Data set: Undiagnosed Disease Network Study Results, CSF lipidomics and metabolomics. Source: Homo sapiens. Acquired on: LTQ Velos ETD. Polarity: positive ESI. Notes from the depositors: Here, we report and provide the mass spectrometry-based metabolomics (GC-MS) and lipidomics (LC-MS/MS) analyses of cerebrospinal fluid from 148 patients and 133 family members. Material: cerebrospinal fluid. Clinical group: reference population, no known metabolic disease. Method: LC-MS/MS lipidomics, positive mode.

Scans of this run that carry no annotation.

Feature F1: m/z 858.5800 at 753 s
| m/z | rel. int. |
|---|---|
| 721.661 | 28 |
| 773.352 | 41 |
| 781.524 | 21 |
| 798.435 | 22 |
| 799.367 | 26 |
| 800.516 | 21 |
| 820.122 | 22 |
| 839.920 | 20 |
| 841.022 | 34 |
| 858.582 | 100 |

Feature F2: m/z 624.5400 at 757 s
| m/z | rel. int. |
|---|---|
| 133.029 | 5 |
| 177.132 | 7 |
| 221.059 | 6 |
| 239.103 | 3 |
| 273.203 | 9 |
| 327.204 | 56 |
| 423.335 | 3 |
| 467.326 | 100 |
| 606.511 | 4 |
| 607.505 | 21 |

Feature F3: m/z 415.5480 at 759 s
| m/z | rel. int. |
|---|---|
| 114.999 | 100 |
| 116.021 | 5 |
| 172.073 | 23 |
| 327.246 | 2 |
| 357.221 | 2 |
| 397.216 | 6 |
| 398.358 | 3 |

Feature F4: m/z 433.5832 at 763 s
| m/z | rel. int. |
|---|---|
| 133.074 | 100 |
| 134.071 | 3 |
| 377.227 | 5 |
| 400.694 | 22 |
| 402.179 | 12 |
| 415.409 | 16 |
| 416.271 | 3 |

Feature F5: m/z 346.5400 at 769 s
| m/z | rel. int. |
|---|---|
| 345.898 | 20 |
| 346.767 | 100 |

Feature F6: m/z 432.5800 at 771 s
| m/z | rel. int. |
|---|---|
| 133.088 | 50 |
| 321.015 | 11 |
| 347.132 | 6 |
| 358.398 | 11 |
| 375.175 | 7 |
| 376.947 | 8 |
| 397.363 | 9 |
| 401.257 | 8 |
| 415.256 | 100 |
| 416.259 | 7 |

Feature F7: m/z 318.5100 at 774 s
| m/z | rel. int. |
|---|---|
| 99.040 | 29 |
| 111.129 | 68 |
| 157.120 | 34 |
| 169.191 | 16 |
| 207.215 | 20 |
| 236.756 | 19 |
| 239.152 | 20 |
| 255.270 | 34 |
| 300.158 | 30 |
| 301.169 | 100 |

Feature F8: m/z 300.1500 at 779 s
| m/z | rel. int. |
|---|---|
| 212.239 | 9 |
| 240.125 | 8 |
| 241.103 | 11 |
| 242.093 | 10 |
| 243.097 | 5 |
| 258.146 | 8 |
| 265.284 | 5 |
| 282.228 | 44 |
| 283.141 | 100 |
| 283.995 | 5 |

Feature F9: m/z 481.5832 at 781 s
| m/z | rel. int. |
|---|---|
| 120.081 | 10 |
| 121.087 | 77 |
| 163.076 | 3 |
| 181.109 | 100 |
| 182.112 | 2 |

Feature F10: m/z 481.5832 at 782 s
| m/z | rel. int. |
|---|---|
| 120.145 | 4 |
| 121.117 | 27 |
| 181.115 | 100 |
| 182.099 | 2 |
| 448.771 | 20 |
| 450.198 | 2 |
| 463.528 | 2 |

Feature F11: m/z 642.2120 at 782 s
| m/z | rel. int. |
|---|---|
| 133.086 | 18 |
| 145.945 | 10 |
| 156.932 | 11 |
| 237.080 | 44 |
| 281.050 | 19 |
| 285.011 | 26 |
| 341.017 | 13 |
| 355.071 | 100 |
| 429.074 | 13 |
| 582.568 | 10 |

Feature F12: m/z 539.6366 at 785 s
| m/z | rel. int. |
|---|---|
| 409.274 | 20 |
| 455.117 | 17 |
| 465.243 | 20 |
| 479.321 | 62 |
| 480.244 | 35 |
| 481.220 | 69 |
| 482.237 | 20 |
| 507.538 | 19 |
| 521.387 | 100 |
| 522.352 | 56 |

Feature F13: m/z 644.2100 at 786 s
| m/z | rel. int. |
|---|---|
| 356.079 | 6 |
| 357.167 | 8 |
| 371.114 | 7 |
| 372.111 | 7 |
| 373.190 | 18 |
| 447.210 | 14 |
| 595.083 | 100 |
| 609.133 | 18 |
| 626.447 | 6 |
| 627.473 | 23 |

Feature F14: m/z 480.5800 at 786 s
| m/z | rel. int. |
|---|---|
| 120.081 | 13 |
| 121.087 | 78 |
| 163.076 | 3 |
| 180.103 | 4 |
| 181.109 | 100 |

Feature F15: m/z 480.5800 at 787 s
| m/z | rel. int. |
|---|---|
| 120.078 | 5 |
| 121.053 | 25 |
| 163.054 | 2 |
| 180.194 | 6 |
| 181.073 | 94 |
| 419.497 | 5 |
| 447.771 | 12 |
| 448.502 | 100 |
| 462.461 | 5 |
| 463.299 | 3 |

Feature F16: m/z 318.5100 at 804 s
| m/z | rel. int. |
|---|---|
| 99.082 | 27 |
| 156.986 | 32 |
| 169.117 | 20 |
| 223.247 | 20 |
| 243.250 | 19 |
| 259.126 | 15 |
| 263.166 | 68 |
| 274.040 | 13 |
| 300.149 | 21 |
| 301.154 | 100 |

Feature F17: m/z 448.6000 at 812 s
| m/z | rel. int. |
|---|---|
| 147.124 | 100 |
| 148.128 | 40 |

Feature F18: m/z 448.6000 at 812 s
| m/z | rel. int. |
|---|---|
| 85.102 | 3 |
| 142.082 | 5 |
| 147.083 | 100 |
| 148.113 | 41 |
| 181.151 | 2 |
| 289.124 | 5 |
| 290.257 | 7 |
| 308.235 | 3 |
| 429.890 | 3 |
| 431.332 | 4 |

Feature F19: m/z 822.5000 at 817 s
| m/z | rel. int. |
|---|---|
| 270.174 | 3 |
| 325.106 | 6 |
| 368.131 | 23 |
| 382.135 | 9 |
| 386.134 | 17 |
| 586.350 | 100 |
| 588.354 | 4 |
| 604.336 | 50 |
| 765.522 | 4 |
| 766.488 | 36 |

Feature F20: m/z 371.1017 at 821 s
| m/z | rel. int. |
|---|---|
| 133.087 | 4 |
| 149.045 | 7 |
| 181.084 | 2 |
| 267.000 | 65 |
| 268.979 | 5 |
| 281.052 | 10 |
| 285.011 | 100 |
| 299.063 | 5 |
| 339.039 | 3 |
| 355.071 | 86 |

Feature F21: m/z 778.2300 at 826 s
| m/z | rel. int. |
|---|---|
| 371.155 | 8 |
| 373.110 | 9 |
| 431.131 | 8 |
| 447.162 | 7 |
| 503.033 | 10 |
| 505.135 | 26 |
| 741.711 | 7 |
| 743.145 | 100 |
| 760.419 | 9 |
| 761.563 | 9 |

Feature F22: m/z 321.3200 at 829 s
| m/z | rel. int. |
|---|---|
| 83.115 | 4 |
| 95.124 | 5 |
| 97.108 | 7 |
| 109.121 | 6 |
| 111.098 | 6 |
| 125.114 | 4 |
| 135.096 | 4 |
| 137.151 | 5 |
| 207.188 | 4 |
| 303.324 | 100 |

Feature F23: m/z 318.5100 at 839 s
| m/z | rel. int. |
|---|---|
| 95.126 | 21 |
| 97.055 | 16 |
| 99.051 | 18 |
| 115.029 | 8 |
| 127.169 | 10 |
| 157.038 | 38 |
| 169.201 | 10 |
| 243.164 | 9 |
| 259.124 | 14 |
| 301.187 | 100 |

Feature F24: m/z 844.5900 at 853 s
| m/z | rel. int. |
|---|---|
| 408.352 | 45 |
| 523.523 | 22 |
| 625.474 | 22 |
| 626.233 | 82 |
| 680.033 | 23 |
| 732.390 | 30 |
| 759.245 | 50 |
| 788.511 | 100 |
| 800.400 | 23 |
| 808.509 | 25 |

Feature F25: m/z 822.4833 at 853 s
| m/z | rel. int. |
|---|---|
| 300.030 | 2 |
| 386.095 | 7 |
| 518.296 | 7 |
| 548.368 | 4 |
| 604.290 | 100 |
| 604.952 | 2 |
| 737.223 | 2 |
| 762.540 | 3 |
| 766.434 | 40 |

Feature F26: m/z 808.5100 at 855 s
| m/z | rel. int. |
|---|---|
| 152.007 | 9 |
| 219.175 | 4 |
| 220.178 | 3 |
| 241.157 | 5 |
| 370.175 | 15 |
| 371.178 | 16 |
| 372.181 | 5 |
| 589.346 | 12 |
| 590.349 | 10 |
| 808.516 | 100 |

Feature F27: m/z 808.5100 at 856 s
| m/z | rel. int. |
|---|---|
| 241.162 | 7 |
| 242.159 | 5 |
| 370.220 | 39 |
| 371.206 | 39 |
| 372.187 | 12 |
| 588.433 | 33 |
| 589.405 | 100 |
| 590.399 | 70 |

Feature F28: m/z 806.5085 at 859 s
| m/z | rel. int. |
|---|---|
| 241.132 | 2 |
| 370.142 | 14 |
| 588.351 | 34 |
| 806.515 | 100 |

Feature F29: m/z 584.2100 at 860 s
| m/z | rel. int. |
|---|---|
| 237.080 | 100 |
| 238.081 | 32 |
| 239.077 | 55 |
| 311.099 | 5 |
| 312.100 | 2 |
| 313.097 | 7 |

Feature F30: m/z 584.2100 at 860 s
| m/z | rel. int. |
|---|---|
| 237.066 | 15 |
| 238.098 | 6 |
| 239.048 | 11 |
| 373.142 | 4 |
| 535.119 | 100 |

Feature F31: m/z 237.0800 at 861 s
| m/z | rel. int. |
|---|---|
| 104.051 | 75 |
| 105.069 | 6 |
| 111.097 | 6 |
| 177.070 | 18 |
| 179.205 | 20 |
| 191.188 | 23 |
| 209.134 | 10 |
| 218.267 | 13 |
| 219.109 | 100 |
| 220.112 | 8 |

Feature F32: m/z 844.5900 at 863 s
| m/z | rel. int. |
|---|---|
| 408.280 | 100 |
| 409.421 | 14 |
| 467.364 | 8 |
| 552.452 | 7 |
| 626.394 | 14 |
| 700.621 | 7 |
| 788.638 | 8 |
| 825.202 | 6 |
| 826.697 | 53 |
| 827.730 | 9 |

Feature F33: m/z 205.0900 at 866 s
| m/z | rel. int. |
|---|---|
| 121.102 | 16 |
| 135.938 | 8 |
| 147.003 | 9 |
| 159.117 | 24 |
| 163.095 | 18 |
| 163.113 | 18 |
| 172.096 | 6 |
| 177.093 | 9 |
| 187.113 | 16 |
| 205.087 | 100 |

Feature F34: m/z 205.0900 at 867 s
| m/z | rel. int. |
|---|---|
| 107.038 | 3 |
| 121.103 | 3 |
| 135.104 | 5 |
| 145.164 | 4 |
| 146.903 | 3 |
| 149.053 | 100 |
| 159.175 | 3 |
| 161.175 | 4 |
| 163.184 | 11 |
| 187.232 | 22 |

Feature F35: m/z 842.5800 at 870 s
| m/z | rel. int. |
|---|---|
| 738.500 | 27 |
| 758.232 | 18 |
| 761.545 | 16 |
| 782.474 | 25 |
| 783.994 | 35 |
| 799.139 | 18 |
| 803.371 | 26 |
| 806.378 | 21 |
| 825.779 | 16 |
| 842.573 | 100 |

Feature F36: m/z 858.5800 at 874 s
| m/z | rel. int. |
|---|---|
| 773.206 | 74 |
| 783.236 | 33 |
| 796.838 | 34 |
| 798.155 | 55 |
| 798.972 | 31 |
| 822.258 | 32 |
| 826.634 | 41 |
| 840.531 | 100 |
| 841.471 | 75 |
| 847.169 | 38 |

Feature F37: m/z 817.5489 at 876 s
| m/z | rel. int. |
|---|---|
| 219.116 | 100 |
| 576.327 | 6 |
| 632.249 | 11 |
| 688.273 | 27 |
| 742.991 | 8 |
| 744.362 | 70 |
| 757.377 | 7 |
| 799.475 | 11 |
| 800.643 | 17 |
| 817.545 | 22 |

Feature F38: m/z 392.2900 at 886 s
| m/z | rel. int. |
|---|---|
| 91.098 | 100 |
| 92.101 | 5 |
| 110.913 | 4 |
| 157.182 | 4 |
| 185.817 | 5 |
| 219.858 | 5 |
| 336.178 | 4 |

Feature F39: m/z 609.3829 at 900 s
| m/z | rel. int. |
|---|---|
| 283.127 | 21 |
| 363.182 | 28 |
| 419.242 | 76 |
| 475.336 | 100 |
| 549.151 | 27 |
| 551.255 | 49 |
| 553.371 | 24 |
| 590.772 | 27 |
| 591.504 | 46 |
| 592.428 | 33 |

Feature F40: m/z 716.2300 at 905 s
| m/z | rel. int. |
|---|---|
| 223.065 | 10 |
| 237.080 | 50 |
| 281.052 | 17 |
| 285.011 | 11 |
| 299.062 | 8 |
| 341.019 | 35 |
| 355.071 | 100 |
| 359.030 | 21 |
| 371.103 | 13 |
| 429.090 | 28 |

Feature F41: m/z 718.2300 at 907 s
| m/z | rel. int. |
|---|---|
| 223.066 | 18 |
| 237.080 | 70 |
| 341.019 | 34 |
| 343.016 | 32 |
| 355.071 | 81 |
| 356.072 | 43 |
| 357.068 | 100 |
| 359.030 | 18 |
| 361.027 | 20 |
| 431.089 | 34 |

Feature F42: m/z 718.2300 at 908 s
| m/z | rel. int. |
|---|---|
| 373.031 | 10 |
| 428.977 | 21 |
| 430.023 | 14 |
| 431.020 | 35 |
| 445.063 | 12 |
| 447.145 | 30 |
| 653.160 | 11 |
| 668.517 | 18 |
| 669.131 | 100 |
| 683.132 | 47 |

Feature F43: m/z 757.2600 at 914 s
| m/z | rel. int. |
|---|---|
| 641.195 | 20 |
| 672.158 | 38 |
| 673.203 | 47 |
| 697.294 | 100 |
| 698.546 | 40 |
| 699.582 | 26 |
| 721.219 | 33 |
| 734.762 | 23 |
| 738.887 | 51 |
| 739.650 | 80 |

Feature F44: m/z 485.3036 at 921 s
| m/z | rel. int. |
|---|---|
| 123.042 | 80 |
| 133.087 | 44 |
| 164.921 | 88 |
| 181.085 | 100 |
| 195.098 | 44 |
| 256.264 | 58 |
| 329.171 | 47 |
| 344.190 | 51 |
| 353.193 | 58 |
| 425.181 | 76 |

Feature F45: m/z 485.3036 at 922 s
| m/z | rel. int. |
|---|---|
| 295.247 | 22 |
| 355.270 | 23 |
| 359.295 | 27 |
| 397.271 | 23 |
| 425.090 | 98 |
| 427.276 | 40 |
| 449.118 | 26 |
| 467.299 | 100 |
| 468.364 | 45 |
| 476.350 | 21 |

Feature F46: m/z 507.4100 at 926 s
| m/z | rel. int. |
|---|---|
| 173.952 | 18 |
| 240.937 | 27 |
| 243.018 | 25 |
| 271.049 | 17 |
| 357.148 | 27 |
| 424.990 | 13 |
| 447.149 | 20 |
| 460.943 | 24 |
| 464.449 | 27 |
| 488.950 | 100 |

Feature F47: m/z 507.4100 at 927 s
| m/z | rel. int. |
|---|---|
| 253.077 | 21 |
| 447.291 | 66 |
| 448.404 | 55 |
| 449.256 | 34 |
| 463.376 | 13 |
| 464.459 | 79 |
| 471.656 | 15 |
| 489.187 | 100 |
| 490.233 | 39 |
| 498.596 | 25 |

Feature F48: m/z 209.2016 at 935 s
| m/z | rel. int. |
|---|---|
| 121.134 | 5 |
| 139.112 | 19 |
| 149.037 | 63 |
| 151.068 | 12 |
| 153.078 | 6 |
| 163.188 | 9 |
| 167.067 | 33 |
| 182.220 | 42 |
| 191.018 | 100 |
| 192.160 | 11 |

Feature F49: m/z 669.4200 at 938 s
| m/z | rel. int. |
|---|---|
| 143.183 | 6 |
| 283.266 | 24 |
| 499.241 | 66 |
| 500.244 | 19 |
| 518.140 | 6 |
| 555.304 | 100 |
| 556.305 | 30 |
| 611.366 | 49 |
| 612.373 | 14 |
| 629.571 | 6 |

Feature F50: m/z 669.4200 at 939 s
| m/z | rel. int. |
|---|---|
| 253.213 | 7 |
| 547.982 | 8 |
| 581.357 | 9 |
| 584.477 | 11 |
| 609.234 | 24 |
| 611.356 | 100 |
| 613.326 | 9 |
| 625.254 | 9 |
| 650.564 | 7 |
| 651.485 | 21 |

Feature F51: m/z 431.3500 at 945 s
| m/z | rel. int. |
|---|---|
| 165.103 | 38 |
| 166.091 | 18 |
| 167.065 | 100 |
| 205.115 | 9 |
| 207.084 | 28 |
| 221.194 | 14 |
| 402.380 | 8 |
| 403.359 | 28 |
| 412.365 | 9 |
| 413.338 | 67 |

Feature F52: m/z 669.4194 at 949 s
| m/z | rel. int. |
|---|---|
| 539.134 | 60 |
| 549.565 | 35 |
| 571.515 | 56 |
| 609.381 | 62 |
| 611.342 | 91 |
| 613.193 | 48 |
| 625.189 | 34 |
| 650.651 | 58 |
| 651.444 | 100 |
| 652.413 | 49 |

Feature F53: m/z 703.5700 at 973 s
| m/z | rel. int. |
|---|---|
| 184.043 | 100 |
| 185.028 | 27 |
| 186.022 | 10 |
| 684.608 | 5 |
| 685.562 | 13 |
| 695.016 | 2 |

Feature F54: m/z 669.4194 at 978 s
| m/z | rel. int. |
|---|---|
| 571.471 | 7 |
| 584.165 | 6 |
| 595.303 | 5 |
| 611.371 | 100 |
| 612.092 | 3 |
| 613.366 | 6 |
| 629.865 | 4 |
| 650.628 | 5 |
| 651.530 | 8 |
| 652.394 | 4 |

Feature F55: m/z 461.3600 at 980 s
| m/z | rel. int. |
|---|---|
| 97.134 | 3 |
| 99.089 | 45 |
| 140.048 | 2 |
| 141.122 | 84 |
| 149.076 | 6 |
| 155.096 | 75 |
| 289.080 | 100 |
| 303.132 | 85 |
| 307.152 | 36 |
| 321.194 | 29 |

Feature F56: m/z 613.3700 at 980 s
| m/z | rel. int. |
|---|---|
| 444.182 | 9 |
| 445.185 | 11 |
| 499.241 | 6 |
| 500.244 | 49 |
| 501.248 | 100 |
| 556.307 | 5 |
| 557.310 | 21 |

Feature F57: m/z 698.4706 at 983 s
| m/z | rel. int. |
|---|---|
| 453.540 | 2 |
| 578.270 | 3 |
| 611.396 | 100 |
| 635.147 | 5 |
| 638.590 | 6 |
| 639.692 | 7 |
| 640.634 | 3 |
| 662.323 | 3 |
| 680.510 | 7 |
| 681.559 | 11 |

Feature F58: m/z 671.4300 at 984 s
| m/z | rel. int. |
|---|---|
| 583.418 | 7 |
| 586.259 | 7 |
| 597.518 | 9 |
| 611.402 | 28 |
| 612.402 | 100 |
| 613.381 | 42 |
| 627.485 | 11 |
| 635.126 | 7 |
| 653.399 | 36 |
| 654.481 | 10 |

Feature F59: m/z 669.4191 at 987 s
| m/z | rel. int. |
|---|---|
| 309.214 | 11 |
| 528.146 | 9 |
| 539.221 | 18 |
| 557.082 | 11 |
| 571.609 | 7 |
| 609.521 | 29 |
| 611.324 | 100 |
| 623.907 | 11 |
| 639.113 | 8 |
| 651.412 | 22 |

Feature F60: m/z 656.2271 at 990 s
| m/z | rel. int. |
|---|---|
| 237.095 | 16 |
| 311.090 | 3 |
| 371.096 | 3 |
| 606.563 | 10 |
| 607.172 | 100 |
